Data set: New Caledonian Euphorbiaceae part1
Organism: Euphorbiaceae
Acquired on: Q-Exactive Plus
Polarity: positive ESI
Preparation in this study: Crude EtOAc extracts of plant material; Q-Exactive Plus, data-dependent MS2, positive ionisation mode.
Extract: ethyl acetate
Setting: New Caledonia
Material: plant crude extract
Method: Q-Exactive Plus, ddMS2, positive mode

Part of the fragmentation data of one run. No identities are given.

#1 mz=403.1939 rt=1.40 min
<MZ>71.0538 187.7993 237.9554 241.1418 246.9922 259.0782 263.7987 273.0956 314.9943 329.1585 343.9980 403.1937</MZ>
<RelativeIntensity>10 9 14 18 37 17 9 44 11 12 16 999</RelativeIntensity>

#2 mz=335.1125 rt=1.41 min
<MZ>83.0133 93.9832 119.0494 123.0439 125.0231 135.0438 137.0596 139.0390 147.0440 151.0388 161.0596 163.0388 164.0434 165.0545 171.0439 175.0388 179.0700 181.0501 189.0911 193.0497 194.0521 199.0744 203.0702 225.0535 239.0689 257.0812 267.0652 287.0916 299.0908 300.0932</MZ>
<RelativeIntensity>36 28 65 101 55 38 745 137 435 367 116 999 35 187 69 134 179 58 156 703 28 33 51 33 49 163 201 150 181 35</RelativeIntensity>

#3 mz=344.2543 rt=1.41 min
<MZ>89.0602 96.0811 98.9757 114.0915 115.0949 131.1179 158.9960 163.0391 194.9737 195.1491 212.9839 214.1440 223.9762 227.1752 228.1593 228.1793 237.9557 241.9873 244.2018 314.9947 326.2438 327.2256</MZ>
<RelativeIntensity>56 59 27 999 38 165 29 23 44 20 27 40 45 382 133 31 65 48 139 86 157 120</RelativeIntensity>

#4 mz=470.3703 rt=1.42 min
<MZ>69.0705 96.0811 113.1076 114.0915 115.0949 123.0442 131.1179 209.1648 210.1486 210.1685 226.1911 227.1752 228.1591 228.1789 244.2018 245.2052 309.1676 322.2487 323.2572 339.2752 340.2588 341.2678 357.2861 358.2897 435.3321 452.3591 453.3437 454.3481 470.3699</MZ>
<RelativeIntensity>29 227 73 999 37 25 182 451 32 33 212 879 139 61 472 41 39 374 44 139 467 48 613 93 69 218 289 50 582</RelativeIntensity>

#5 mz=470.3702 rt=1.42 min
<MZ>69.0701 96.0810 113.1075 114.0915 115.0948 131.1178 209.1646 210.1486 210.1682 226.1911 227.1751 228.1590 228.1790 229.1624 244.2016 245.2051 309.1671 322.2484 323.2541 339.2751 340.2580 341.2646 357.2858 358.2889 435.3334 452.3589 453.3449 454.3473 470.3698</MZ>
<RelativeIntensity>33 221 68 999 85 198 439 30 85 185 795 112 150 26 414 92 30 301 88 117 356 111 432 168 49 165 201 110 372</RelativeIntensity>

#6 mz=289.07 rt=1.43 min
<MZ>123.0442 135.0438 139.0389 145.0284 151.0387 163.0388 187.0390 197.0591 205.0496 245.0437</MZ>
<RelativeIntensity>999 29 297 29 47 401 52 29 78 51</RelativeIntensity>

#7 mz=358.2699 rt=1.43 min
<MZ>63.9480 63.9518 69.0704 96.0811 113.1075 114.0916 115.0756 115.0948 131.1180 132.1020 209.1645 214.1441 227.1753 228.1594 229.1630 244.2024 245.1858 246.1891 322.2487 340.2596 341.2423 358.2698</MZ>
<RelativeIntensity>25 48 28 90 24 999 23 31 74 110 109 22 406 573 41 23 276 22 42 118 142 209</RelativeIntensity>

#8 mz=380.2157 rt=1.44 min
<MZ>64.9602 266.1836 267.1870 380.2141</MZ>
<RelativeIntensity>31 999 82 357</RelativeIntensity>

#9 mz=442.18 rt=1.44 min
<MZ>66.0080 83.0107 84.0186 95.0105 96.0184 112.0131 113.0211 126.0288 157.0470 185.0421 186.0454 189.0522 201.0366 202.0447 203.0520 204.0754 205.0801 243.0836 259.0785 279.1199 280.1250 426.1508 442.1762</MZ>
<RelativeIntensity>13 21 42 80 44 80 175 49 38 182 18 14 115 78 103 242 75 13 137 185 35 14 999</RelativeIntensity>

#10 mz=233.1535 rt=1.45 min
<MZ>64.0848 71.0497 79.0217 81.0704 85.0652 95.0861 98.9755 105.0700 107.0856 109.0651 110.9757 114.0916 116.9862 119.0857 128.9859 131.0858 133.1008 135.0806 143.0856 145.1012 146.1044 147.1169 159.0804 159.1171 163.1118 173.0962 173.1320 185.0809 187.1482 188.1525 189.1274 191.1430 197.1324 205.1585 215.1429 233.1538</MZ>
<RelativeIntensity>257 160 97 153 108 165 194 113 183 92 110 263 94 296 99 182 149 84 104 999 118 52 105 214 52 249 159 112 685 94 80 147 53 97 273 433</RelativeIntensity>

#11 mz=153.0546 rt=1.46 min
<MZ>95.0131 110.0365 111.0452 125.0598 126.0631 139.0389 153.0546</MZ>
<RelativeIntensity>42 347 40 999 48 252 409</RelativeIntensity>

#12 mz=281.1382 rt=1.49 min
<MZ>69.0704 81.0340 81.0704 85.0289 93.0702 105.0703 107.0857 109.0650 119.0857 121.0650 121.1013 131.0857 133.1014 135.0805 147.0804 147.1169 149.0960 151.1117 159.0804 161.1324 163.1118 165.0550 171.1168 173.1326 175.0756 175.1115 177.0913 189.1275 191.1427 199.1116 207.1015 217.1221 221.0808 235.1327 263.1274 281.1382</MZ>
<RelativeIntensity>217 386 490 402 310 221 301 999 290 776 741 584 352 300 586 317 337 227 482 380 219 223 355 372 402 342 225 703 262 232 216 688 242 370 351 775</RelativeIntensity>

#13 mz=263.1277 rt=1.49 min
<MZ>81.0340 81.0704 93.0702 97.0651 109.0650 119.0857 121.0650 121.1014 127.0754 131.0856 147.0804 158.0724 159.0804 159.1167 161.0960 161.1326 171.1169 172.0883 173.0960 173.1324 175.0755 175.1111 177.0908 184.0883 185.0960 187.1117 188.1151 189.0917 189.1273 199.1117 203.1064 205.1221 217.1222 227.1067 245.1170 263.1276</MZ>
<RelativeIntensity>153 188 120 125 250 124 179 234 148 507 374 146 820 148 797 127 216 103 278 179 225 107 225 206 274 999 98 98 516 552 172 130 257 106 163 582</RelativeIntensity>

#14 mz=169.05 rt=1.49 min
<MZ>61.0113 68.9977 72.9376 79.0217 81.0340 81.0702 83.0495 90.9481 95.0494 95.0859 109.0286 110.0366 111.0443 114.0914 123.0441 123.0803 126.0311 127.0391 134.9199 141.0545 142.0577 150.9509 151.0388 151.0754 152.9303 154.0261 155.0337 169.0494</MZ>
<RelativeIntensity>58 45 29 52 98 35 39 23 25 64 456 25 35 80 24 57 176 244 103 999 44 36 43 58 38 24 438 508</RelativeIntensity>

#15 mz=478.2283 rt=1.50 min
<MZ>85.0290 109.0649 121.1017 150.9513 151.1112 159.0804 169.0495 177.0910 184.0726 191.9522 192.9601 197.1174 205.0474 206.0497 217.1221 234.9906 235.1329 240.0087 240.9791 245.1166 256.0028 258.9903 263.1275 268.9739 281.1381 282.1423 282.9897 283.7009 283.9946 294.9897 295.9961 298.0135 299.2485 310.0124 311.0194 312.9991</MZ>
<RelativeIntensity>55 31 37 56 38 34 101 30 125 34 35 121 190 46 54 57 58 34 103 36 164 124 368 109 999 58 122 30 41 270 47 59 29 152 31 34</RelativeIntensity>

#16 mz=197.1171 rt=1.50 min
<MZ>55.9351 59.0498 61.0113 67.0548 69.0341 69.0705 71.0498 81.0704 90.9481 91.0545 93.0702 95.0496 95.0859 105.0700 107.0858 109.0650 109.1014 113.0599 123.1169 124.1201 133.0283 133.1013 134.9560 135.1167 137.0595 141.0545 150.9510 151.1117 152.1154 152.9680 161.0959 165.0541 174.9849 179.1065 182.0575 197.1171</MZ>
<RelativeIntensity>36 39 33 40 102 99 32 199 72 40 250 64 336 37 308 347 186 40 999 60 95 138 87 33 215 35 85 652 44 52 44 76 44 80 163 90</RelativeIntensity>

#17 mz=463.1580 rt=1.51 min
<MZ>205.0470 206.0505 266.0763 463.1558</MZ>
<RelativeIntensity>999 53 160 107</RelativeIntensity>

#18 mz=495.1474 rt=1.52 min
<MZ>185.0419 333.0942 334.0977 495.1472</MZ>
<RelativeIntensity>52 633 65 999</RelativeIntensity>

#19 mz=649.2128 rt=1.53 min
<MZ>85.0287 119.0492 123.0443 135.0442 137.0596 138.0632 139.0391 147.0439 148.0473 149.0598 151.0391 151.0755 161.0591 163.0389 163.0751 165.0543 167.0703 177.0547 179.0701 180.0736 193.0495 203.0697 267.0665 287.0914 299.0915 317.1024</MZ>
<RelativeIntensity>95 193 204 70 999 27 110 907 26 57 27 52 22 402 24 96 113 22 578 46 245 24 54 58 199 53</RelativeIntensity>

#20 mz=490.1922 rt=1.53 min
<MZ>59.0498 85.0288 117.0700 145.0648 146.0684 149.0600 151.0390 157.1011 161.0597 163.0752 164.0787 173.0596 173.0958 175.1115 177.0910 179.0706 189.0546 191.0702 191.1064 193.0855 201.0909 203.1066 207.0652 217.0492 219.1016 229.0858 231.1018 235.0601 247.0970 265.1069 275.0912 276.0942 293.0692 293.1016 294.1045 311.1130</MZ>
<RelativeIntensity>25 143 96 641 51 47 21 23 81 999 79 137 72 51 23 49 479 293 84 87 245 51 350 90 125 154 50 106 138 168 473 22 24 623 53 22</RelativeIntensity>

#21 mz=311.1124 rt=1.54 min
<MZ>59.0498 69.0342 85.0288 95.0495 97.0652 109.0650 117.0700 133.0648 135.0803 137.0598 141.0544 145.0647 145.1012 151.0756 157.1022 159.0808 161.0594 161.0957 163.0753 163.1122 173.0594 173.0956 175.1118 177.0911 179.0710 189.0548 189.0915 191.0705 191.1066 201.0909 205.0859 217.0498 219.1011 229.0866 247.0969 293.1022</MZ>
<RelativeIntensity>84 73 177 75 153 72 374 183 146 157 74 999 184 64 67 70 266 67 731 65 86 337 160 84 67 555 272 197 268 316 222 65 364 341 392 71</RelativeIntensity>

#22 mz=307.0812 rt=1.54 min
<MZ>55.0185 61.0291 114.1027 121.0286 133.0648 147.0440 148.0478 157.0645 159.0437 161.0596 162.0630 169.0647 171.0806 173.0596 175.0391 177.0545 181.0648 185.0597 187.0389 187.0753 189.0545 190.0579 191.0338 197.0598 199.0389 199.0753 201.0545 202.0582 213.0545 215.0700 225.0546 227.0697 229.0495 231.0647 233.0444 243.0650</MZ>
<RelativeIntensity>45 123 42 204 210 594 41 53 66 999 54 65 53 248 52 378 96 170 122 102 885 61 355 149 57 205 755 40 167 277 39 49 239 49 46 234</RelativeIntensity>

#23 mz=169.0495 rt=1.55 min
<MZ>81.0340 109.0287 111.0077 111.0443 126.0312 134.9197 141.0545 142.0580 154.0260 155.0339 169.0495</MZ>
<RelativeIntensity>54 280 23 30 173 24 999 50 32 46 400</RelativeIntensity>

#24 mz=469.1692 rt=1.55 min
<MZ>64.0682 83.0106 84.0186 95.0107 96.0184 112.0134 113.0211 114.0915 123.0442 126.0289 137.0598 147.0437 157.0472 163.0393 185.0421 201.0369 202.0440 203.0521 217.0476 232.0704 233.0757 259.0784 275.0886 307.1517 438.1493 439.1561</MZ>
<RelativeIntensity>95 43 47 108 43 86 183 29 115 56 55 37 36 25 187 109 31 81 34 999 114 191 122 38 171 110</RelativeIntensity>

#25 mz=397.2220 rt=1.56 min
<MZ>61.0291 81.0705 85.0289 93.0703 95.0860 97.0287 105.0702 107.0860 109.1014 119.0857 120.0891 121.1012 127.0392 131.0855 133.1012 143.0853 145.1013 147.0809 147.1166 151.1123 157.1013 159.1165 161.0960 161.1326 173.1321 175.1117 175.1478 179.1066 187.1482 189.1638 190.1671 199.1477 217.1585 235.1691 235.1913 236.1723</MZ>
<RelativeIntensity>34 125 389 47 104 126 177 197 122 439 40 41 88 289 421 105 35 33 86 44 120 107 816 85 211 113 154 289 38 513 31 269 350 999 46 95</RelativeIntensity>

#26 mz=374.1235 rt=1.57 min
<MZ>109.0287 114.0915 115.0948 123.0441 124.0477 147.0438 163.0387 165.0544 175.0394 177.0545 178.0579 189.0544 201.0546 203.0526 205.0494 206.0526 213.0734 217.0494 218.0519 222.0757 225.8861 228.1784 229.0491 234.0766 297.0751 311.0911</MZ>
<RelativeIntensity>28 91 33 597 28 46 77 36 73 722 34 123 81 27 999 54 40 300 30 99 39 50 66 43 50 134</RelativeIntensity>

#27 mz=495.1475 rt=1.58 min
<MZ>185.0421 333.0941 334.0980 495.1453</MZ>
<RelativeIntensity>44 999 92 818</RelativeIntensity>

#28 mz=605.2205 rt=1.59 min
<MZ>185.0419 257.0778 336.2763 397.1258 411.1403 427.1358 428.1427 442.1566 443.1678 444.1700 468.9139 605.2204</MZ>
<RelativeIntensity>45 49 26 33 144 279 59 202 778 114 28 999</RelativeIntensity>

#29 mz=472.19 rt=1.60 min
<MZ>83.0105 84.0185 95.0106 96.0183 112.0133 113.0211 126.0287 157.0468 185.0418 201.0370 202.0437 203.0522 219.0631 220.0696 234.0860 235.0901 236.0939 243.0823 259.0781 260.0818 277.1041 278.1079 309.1307 311.0522 440.1636 441.1721 442.1752 472.1862</MZ>
<RelativeIntensity>37 37 66 33 72 165 29 33 185 75 43 106 73 23 999 283 27 22 224 46 120 32 35 30 50 159 77 393</RelativeIntensity>

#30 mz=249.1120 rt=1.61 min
<MZ>91.0545 95.0495 105.0700 107.0856 117.0701 121.1013 129.0702 131.0854 133.0649 133.1011 143.0852 144.0566 145.1006 147.0801 157.0645 159.0803 160.0835 161.0959 162.0997 171.0804 173.0593 175.1477 185.1322 187.0752 188.9245 189.0908 199.0751 203.0700 203.1428 204.0780 205.1226 216.0782 221.1169 231.1011 231.1379 249.1117</MZ>
<RelativeIntensity>48 54 133 90 49 49 196 435 87 116 162 91 159 86 145 780 50 370 49 176 53 111 93 607 153 322 93 53 186 336 84 94 94 239 128 999</RelativeIntensity>

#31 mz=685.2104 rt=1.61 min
<MZ>137.0581 203.0523 353.0563 353.0989 354.1009 371.1096 505.1438 523.1559 533.1637 535.1677 585.0253 685.2087</MZ>
<RelativeIntensity>42 51 61 999 86 162 59 42 429 49 46 156</RelativeIntensity>

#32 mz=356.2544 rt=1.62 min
<MZ>85.0652 96.0811 113.0599 113.1074 114.0915 115.0949 131.1179 190.1225 208.1331 226.1913 227.1751 228.1595 244.2018</MZ>
<RelativeIntensity>121 70 100 30 999 32 106 54 216 30 153 20 48</RelativeIntensity>

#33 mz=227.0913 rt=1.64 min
<MZ>55.0186 63.9254 69.0703 73.0289 93.0702 95.0859 107.0492 107.0858 114.0918 121.0648 121.1011 123.0443 125.0962 125.8781 137.0600 140.0466 142.9499 149.0597 149.0956 155.0702 165.0552 166.0086 167.0033 167.0700 168.0737 177.0550 179.0707 181.0493 181.0855 182.0532 185.9271 203.9381 209.0812 227.0905</MZ>
<RelativeIntensity>42 332 41 428 27 24 25 25 163 92 24 97 134 23 36 419 30 127 21 390 21 32 131 621 29 133 33 999 46 80 24 44 155 23</RelativeIntensity>

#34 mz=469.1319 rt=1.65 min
<MZ>175.0366 185.0419 229.0681 317.0841 318.0884 337.0889 437.1080 469.1312</MZ>
<RelativeIntensity>77 78 107 999 76 106 29 770</RelativeIntensity>

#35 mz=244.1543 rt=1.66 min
<MZ>85.0652 86.0686 113.0599 114.0640 114.0915 115.0948 132.1019</MZ>
<RelativeIntensity>704 27 448 21 999 39 182</RelativeIntensity>

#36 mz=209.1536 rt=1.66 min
<MZ>55.0549 69.0341 69.0704 81.0703 83.0496 83.0860 93.0702 95.0859 97.1015 99.0807 107.0858 109.0649 109.1013 111.0804 113.0597 121.0651 121.1013 123.1169 125.0599 125.0961 126.0994 133.1012 135.0804 149.0596 149.0960 149.1322 151.1116 153.0908 163.1481 173.1323 177.0544 185.9273 185.9641 191.1429 203.9382 209.1533</MZ>
<RelativeIntensity>119 144 115 99 171 73 108 147 232 145 288 80 142 83 112 74 248 66 68 999 69 99 159 75 572 191 400 230 182 165 80 76 65 299 191 451</RelativeIntensity>

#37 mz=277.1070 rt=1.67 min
<MZ>69.0341 79.0547 81.0704 95.0495 97.0651 105.0702 107.0494 109.0650 111.0443 119.0856 121.0647 123.0442 125.0598 129.0700 131.0855 137.0596 142.0776 143.0856 145.0647 145.1012 147.0804 153.0545 157.1010 159.1167 161.0960 171.0800 173.0961 175.1116 185.0960 189.0907 193.0856 203.1065 213.0910 217.0858 231.1014 277.1069</MZ>
<RelativeIntensity>629 367 334 643 999 333 331 400 507 326 305 338 624 295 309 884 368 444 276 465 345 661 845 288 416 277 305 430 861 434 271 659 531 480 762 413</RelativeIntensity>

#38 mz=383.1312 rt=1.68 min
<MZ>181.0857 182.0890 383.1305</MZ>
<RelativeIntensity>999 48 486</RelativeIntensity>

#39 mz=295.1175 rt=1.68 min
<MZ>95.0495 97.0650 105.0700 109.0649 111.0442 119.0858 121.0650 123.0442 133.0649 133.1013 135.0441 135.0801 137.0596 143.0852 145.0647 145.1011 147.0807 147.1166 151.0387 157.1009 159.0802 159.1167 161.0960 163.0754 165.0908 173.0961 175.1116 185.0958 187.1114 189.0906 191.1067 203.1065 213.0907 231.1013 277.1065 295.1180</MZ>
<RelativeIntensity>551 194 245 291 246 169 217 343 164 200 174 185 514 176 272 295 225 218 255 560 181 367 383 313 450 220 793 597 394 348 183 999 379 863 166 416</RelativeIntensity>

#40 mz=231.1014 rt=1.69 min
<MZ>95.0495 105.0701 117.0702 119.0855 121.0646 129.0698 131.0858 133.0647 133.1010 142.0776 143.0855 145.0650 145.1010 147.0802 147.1166 157.1010 158.1040 159.0803 159.1165 161.0594 161.0958 167.0851 169.1010 170.0723 171.0803 172.0879 173.0598 173.0961 175.1115 185.0959 186.0997 187.1113 189.0905 203.1064 213.0908 231.1013</MZ>
<RelativeIntensity>93 155 74 146 87 142 110 63 121 295 259 114 156 732 125 614 61 91 88 67 253 130 69 80 255 62 73 87 286 999 129 139 177 335 353 624</RelativeIntensity>
